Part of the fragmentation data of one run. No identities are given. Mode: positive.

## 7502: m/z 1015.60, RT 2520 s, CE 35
#mass/charge  abundance
349.19  5
551.68  3
566.26  4
566.99  2
605.06  2
623.25  100
641.12  83
655.56  19
672.48  10
673.19  13
723.23  8
767.33  7
785.37  9
789.59  3
799.73  3
802.93  4
817.00  5
833.83  5
834.79  3
881.23  4
947.35  6
964.70  4
978.94  6
996.39  2
997.38  2

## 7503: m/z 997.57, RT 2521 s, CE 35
#mass/charge  abundance
405.36  10
543.42  18
548.93  9
552.13  19
575.17  10
577.21  16
601.17  14
612.69  29
623.32  49
651.35  37
655.33  19
687.73  35
704.29  45
705.35  19
715.22  50
741.43  18
751.59  30
786.22  32
797.04  43
835.56  81
848.28  10
900.64  100
928.69  19
935.86  18
937.61  48
951.57  31
979.46  37

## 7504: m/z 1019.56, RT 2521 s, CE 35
#mass/charge  abundance
347.23  2
405.15  2
533.22  11
565.27  13
695.32  88
727.33  100
728.45  2
857.42  22
935.42  4

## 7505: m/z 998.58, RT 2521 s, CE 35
#mass/charge  abundance
291.34  18
401.33  42
404.24  28
433.07  80
488.19  43
519.82  8
572.37  100
573.33  15
588.19  10
600.40  29
621.46  49
624.46  20
640.48  14
642.43  20
652.32  43
655.10  32
673.67  14
692.46  12
746.72  8
766.38  65
795.40  28
802.20  39
836.25  94
836.97  16
853.55  54
886.54  36
922.55  18
941.72  17

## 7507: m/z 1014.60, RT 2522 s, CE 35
#mass/charge  abundance
369.36  31
439.83  83
523.43  24
543.38  38
555.43  21
579.58  26
606.17  17
623.23  100
637.05  29
641.29  99
648.01  33
685.13  58
686.27  34
723.24  16
732.47  64
733.41  46
774.40  69
785.38  51
803.54  27
816.81  48
825.66  21
832.79  20
833.61  25
858.07  26
953.36  18
970.64  16
995.22  53
996.55  34

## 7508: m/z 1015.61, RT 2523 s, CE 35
#mass/charge  abundance
349.51  4
522.42  4
523.52  4
623.33  94
641.19  100
642.26  5
655.34  52
659.86  4
671.07  4
672.86  32
674.03  12
677.47  4
723.47  14
760.06  7
760.79  3
771.51  4
785.30  34
799.12  4
833.12  3
834.38  10
834.99  4
853.63  9
860.34  3
928.79  5
953.27  4
964.81  8
979.13  7
986.13  4

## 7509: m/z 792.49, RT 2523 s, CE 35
#mass/charge  abundance
321.08  25
322.29  11
335.19  21
347.37  41
350.17  9
363.51  23
444.39  40
468.38  22
482.42  30
495.20  22
522.26  14
533.36  19
591.05  31
594.48  26
613.35  25
620.42  17
630.61  95
631.67  5
636.73  29
665.75  41
672.41  23
680.42  59
719.58  21
746.80  38
756.90  38
760.61  30
765.20  31
774.49  100

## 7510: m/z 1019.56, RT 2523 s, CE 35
#mass/charge  abundance
405.12  2
533.25  12
565.34  14
643.34  2
695.30  80
727.29  100
857.42  23
935.42  7

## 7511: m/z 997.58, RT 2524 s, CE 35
#mass/charge  abundance
327.25  34
381.10  86
441.30  8
503.30  35
525.41  55
595.47  7
623.22  35
639.71  7
647.18  14
655.72  11
668.54  10
671.42  21
673.47  100
683.70  10
713.32  5
714.06  12
733.64  21
744.51  25
786.48  17
835.29  97
836.01  10
864.42  8
865.30  19
883.20  15
902.82  32
924.38  13
953.35  13
979.47  40

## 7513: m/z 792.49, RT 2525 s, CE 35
#mass/charge  abundance
266.12  24
405.74  36
473.27  40
475.49  28
485.08  65
500.26  24
502.53  15
517.35  29
538.43  19
565.49  29
566.71  18
594.93  63
596.24  38
611.48  38
630.10  19
646.23  59
673.95  30
675.44  40
694.25  21
702.61  38
706.38  27
721.24  31
756.38  65
760.41  77
761.84  17
765.60  17
770.65  16
774.41  100

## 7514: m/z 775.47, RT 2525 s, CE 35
#mass/charge  abundance
228.96  4
265.25  4
286.83  5
299.11  4
321.05  9
331.30  6
349.60  8
367.13  5
437.20  4
455.26  5
465.27  15
466.14  8
472.54  9
481.37  4
483.50  7
493.30  4
497.39  19
504.63  9
519.10  26
533.07  7
551.22  16
567.10  7
595.19  39
613.39  100
634.38  7
644.41  4
689.29  51
757.36  66

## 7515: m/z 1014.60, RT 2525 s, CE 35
#mass/charge  abundance
526.47  19
530.45  29
533.09  29
556.66  45
609.71  20
623.22  88
641.15  46
641.92  23
655.26  42
684.33  18
685.34  43
687.61  20
688.28  24
695.22  16
723.15  88
733.31  43
734.39  100
789.26  20
815.57  47
833.23  17
835.04  27
852.52  67
857.40  16
925.45  22
964.10  56
978.09  16
995.29  70
996.59  68

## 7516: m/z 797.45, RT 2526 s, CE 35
#mass/charge  abundance
505.23  100
506.25  4
533.21  46
534.22  2
635.36  3

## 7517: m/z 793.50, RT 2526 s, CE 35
#mass/charge  abundance
265.36  17
331.27  24
389.25  8
391.52  45
395.41  47
451.13  61
467.27  32
495.33  11
501.27  42
566.23  32
579.20  9
633.31  10
637.27  47
645.37  47
663.30  28
681.33  100
695.33  57
735.19  72
775.18  53

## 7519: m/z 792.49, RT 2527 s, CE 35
#mass/charge  abundance
320.27  20
465.20  10
467.08  56
515.18  21
534.44  69
551.29  9
565.42  90
576.34  58
616.22  16
672.35  74
732.57  26
756.18  45
761.50  13
774.36  40
778.67  100

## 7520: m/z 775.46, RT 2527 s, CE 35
#mass/charge  abundance
265.29  13
275.04  12
287.19  7
303.12  5
321.00  10
349.30  6
385.32  6
387.67  4
407.01  4
411.39  4
465.19  33
467.14  10
477.26  4
481.18  7
497.33  16
518.69  6
519.29  21
525.27  5
533.25  8
535.34  9
549.09  9
550.76  6
551.36  30
595.24  18
609.41  4
613.30  100
677.49  19
757.41  68

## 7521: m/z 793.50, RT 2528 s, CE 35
#mass/charge  abundance
321.30  10
323.16  30
463.23  18
565.12  42
567.19  9
613.31  45
631.65  24
645.51  21
680.32  56
681.47  100
747.50  88
761.76  43
775.31  7

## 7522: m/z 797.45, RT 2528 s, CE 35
#mass/charge  abundance
505.21  100
506.20  3
533.20  48
534.19  2
635.31  4

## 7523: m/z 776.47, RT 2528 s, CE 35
#mass/charge  abundance
236.33  15
240.18  20
275.16  7
286.16  29
322.18  13
407.99  7
457.39  10
519.39  62
520.30  34
534.40  12
536.16  12
549.23  6
550.10  11
578.54  18
580.32  15
582.32  15
595.55  16
596.51  12
613.56  36
614.43  100
638.59  10
661.30  9
677.45  16
702.46  27
722.53  13
740.78  8
746.23  13
758.34  39

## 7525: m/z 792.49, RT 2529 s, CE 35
#mass/charge  abundance
454.25  71
518.42  100
565.10  35
673.34  70
764.45  75
774.18  83

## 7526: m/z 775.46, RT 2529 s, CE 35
#mass/charge  abundance
331.39  7
333.42  12
339.07  8
349.44  21
465.14  90
467.27  16
481.02  30
483.28  20
497.19  23
518.81  29
519.48  18
533.38  23
535.12  23
551.22  71
557.01  11
564.55  11
577.16  10
595.59  12
613.31  100
654.15  10
655.16  9
663.27  14
677.41  8
701.12  18
703.31  8
714.46  11
719.46  8
757.36  95

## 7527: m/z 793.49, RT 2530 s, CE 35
#mass/charge  abundance
276.45  50
415.86  100
445.96  77
491.04  68
496.26  25
568.67  35
605.29  46
631.64  58
639.23  56
681.36  36
717.48  58
724.34  52
732.93  52
765.69  26
774.69  30
775.93  26

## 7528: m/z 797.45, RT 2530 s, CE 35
#mass/charge  abundance
505.25  100
506.27  3
533.20  49
534.22  2
635.41  3

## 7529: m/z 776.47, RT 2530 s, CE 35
#mass/charge  abundance
227.09  16
247.59  6
265.35  3
275.38  14
320.96  5
333.74  26
349.47  10
357.11  4
410.46  4
466.26  32
467.96  11
473.57  8
519.27  100
534.67  4
539.24  14
550.55  21
613.47  24
614.28  60
704.24  10
722.60  15
739.49  20
758.83  19

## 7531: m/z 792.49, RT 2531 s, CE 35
#mass/charge  abundance
347.17  29
465.02  100
472.21  35
612.38  73
647.23  67
774.75  40

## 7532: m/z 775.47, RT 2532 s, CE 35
#mass/charge  abundance
275.35  38
293.28  20
321.30  4
331.14  9
343.25  10
347.34  3
349.15  8
450.97  24
464.88  36
465.51  4
466.12  9
467.23  26
481.17  10
519.32  23
522.34  11
532.61  9
533.24  8
549.36  6
550.35  34
550.97  12
584.25  9
595.16  28
611.60  13
613.24  100
756.34  5
757.22  23

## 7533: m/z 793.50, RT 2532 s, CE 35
#mass/charge  abundance
480.88  100
577.47  12
661.42  55

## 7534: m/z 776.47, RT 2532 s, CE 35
#mass/charge  abundance
275.18  12
293.12  19
322.40  10
481.83  10
519.40  9
551.30  17
552.40  5
593.53  25
595.99  15
613.79  29
614.46  100
668.49  8
694.26  13
758.63  11

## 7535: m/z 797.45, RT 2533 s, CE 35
#mass/charge  abundance
505.18  100
506.24  6
533.25  48
534.28  2
635.25  2

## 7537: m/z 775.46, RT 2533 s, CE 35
#mass/charge  abundance
265.33  23
275.00  7
275.68  33
293.00  24
349.16  11
366.48  6
367.32  7
465.54  13
467.04  4
472.10  9
480.92  28
483.33  15
550.45  9
551.15  11
595.44  94
613.30  100
677.41  17
705.28  7
718.11  13
757.74  9

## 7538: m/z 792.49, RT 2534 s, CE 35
#mass/charge  abundance
294.19  57
495.37  15
594.49  31
609.06  36
612.40  100
730.79  91

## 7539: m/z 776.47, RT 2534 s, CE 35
#mass/charge  abundance
258.35  21
265.34  14
275.16  15
276.40  10
293.00  4
294.01  13
321.38  6
349.14  19
365.31  3
410.29  15
428.64  9
533.55  19
596.14  5
614.25  100
638.22  5
705.29  9
718.34  3
758.73  9

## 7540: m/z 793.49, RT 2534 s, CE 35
#mass/charge  abundance
613.51  60
614.12  24
627.38  33
677.06  24
681.46  100
733.71  41

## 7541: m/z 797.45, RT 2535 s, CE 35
#mass/charge  abundance
505.25  100
506.33  4
533.22  50
635.31  2

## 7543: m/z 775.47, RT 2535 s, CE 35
#mass/charge  abundance
265.12  4
275.22  14
321.26  6
339.40  3
349.96  16
397.28  12
472.55  5
478.27  6
518.37  6
595.17  15
613.31  100
635.28  3
659.67  5
703.20  4
757.33  4

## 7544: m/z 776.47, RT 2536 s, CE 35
#mass/charge  abundance
263.23  3
265.16  5
266.33  2
275.24  12
276.51  3
293.30  3
321.29  5
349.11  3
350.13  11
383.19  2
472.55  4
547.79  4
595.34  8
596.26  16
613.51  20
614.31  100
757.90  5
758.71  4

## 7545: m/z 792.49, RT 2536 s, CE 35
#mass/charge  abundance
349.28  45
502.41  24
593.16  28
594.23  100
596.53  41
612.02  17
612.63  17
625.48  40

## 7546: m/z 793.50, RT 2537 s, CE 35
#mass/charge  abundance
322.21  17
493.20  54
496.36  6
501.59  15
518.42  19
593.26  14
594.20  47
595.35  34
611.35  19
612.53  42
613.56  49
614.32  50
631.39  34
681.00  18
681.61  55
699.66  25
721.58  10
757.12  14
774.41  17
775.40  100

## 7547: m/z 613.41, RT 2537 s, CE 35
#mass/charge  abundance
229.23  3
247.17  4
257.31  3
265.19  13
275.20  24
293.28  18
321.22  20
339.21  11
349.28  35
367.27  7
595.31  100

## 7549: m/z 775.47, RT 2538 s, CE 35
#mass/charge  abundance
321.03  10
349.40  8
476.73  4
494.20  3
595.39  22
613.31  100

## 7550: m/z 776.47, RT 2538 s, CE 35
#mass/charge  abundance
265.26  2
266.37  2
275.22  2
293.24  5
294.13  5
321.23  4
322.39  2
340.26  2
349.22  5
350.36  6
368.20  2
595.41  6
596.46  19
613.29  24
614.29  100
758.45  4

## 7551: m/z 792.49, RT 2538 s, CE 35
#mass/charge  abundance
339.06  68
594.48  55
611.44  19
702.44  43
738.34  24
774.86  100

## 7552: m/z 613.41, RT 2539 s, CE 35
#mass/charge  abundance
229.26  2
247.22  5
257.23  3
265.23  16
275.19  23
293.20  17
321.24  21
339.32  7
349.29  31
367.23  7
595.26  100

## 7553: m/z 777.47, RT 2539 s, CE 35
#mass/charge  abundance
276.06  3
294.56  4
321.79  5
339.23  2
349.15  7
350.14  2
596.42  10
597.26  9
613.60  19
614.52  27
615.27  100

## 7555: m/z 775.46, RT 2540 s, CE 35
#mass/charge  abundance
247.41  6
257.25  2
265.35  9
286.24  4
293.13  7
321.26  12
332.30  3
349.19  13
595.37  23
613.32  100
623.47  2
685.28  5
703.26  3

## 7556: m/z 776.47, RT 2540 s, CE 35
#mass/charge  abundance
275.12  4
293.13  6
294.31  3
321.25  6
322.36  2
339.37  3
340.34  2
349.40  5
350.33  6
596.26  26
613.29  27
614.38  100
758.42  3

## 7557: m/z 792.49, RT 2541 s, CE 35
#mass/charge  abundance
292.24  5
366.93  10
481.80  6
511.82  10
572.26  22
595.11  16
612.68  100
613.60  6
630.56  24
756.41  32
774.65  18

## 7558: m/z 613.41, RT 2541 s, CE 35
#mass/charge  abundance
229.28  3
247.26  4
257.26  3
265.27  13
275.24  23
293.17  17
321.33  19
339.25  9
349.20  26
367.30  5
595.30  100

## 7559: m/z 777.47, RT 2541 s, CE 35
#mass/charge  abundance
247.23  4
248.22  8
265.38  2
275.27  10
276.15  5
293.19  8
294.18  4
295.25  5
321.22  3
348.29  2
349.39  5
350.08  7
351.24  3
467.64  2
498.44  6
522.18  3
577.36  4
595.18  2
596.30  21
597.45  45
599.53  2
613.35  21
614.49  62
615.43  100
636.81  3
687.46  2
723.33  7
732.74  2

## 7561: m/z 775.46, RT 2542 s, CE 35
#mass/charge  abundance
275.16  8
293.22  7
299.22  3
321.33  3
349.22  9
595.39  21
613.33  100

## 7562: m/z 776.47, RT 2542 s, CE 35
#mass/charge  abundance
265.33  2
275.33  2
276.28  4
293.15  4
321.32  5
322.28  3
339.23  3
340.25  2
349.20  3
350.20  3
595.50  5
596.40  20
613.25  16
614.39  100

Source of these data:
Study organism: Arabidopsis thaliana
Mass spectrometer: LTQ-FT (Thermo Fisher Scientific)
Sample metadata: genotype: wild-type; organism: Arabidopsis thaliana; tissue: leaf; isolate: KDRI2022_SE20_AT0001
Dataset: Arabidopsis thaliana leaf metabolite analysis for a software test
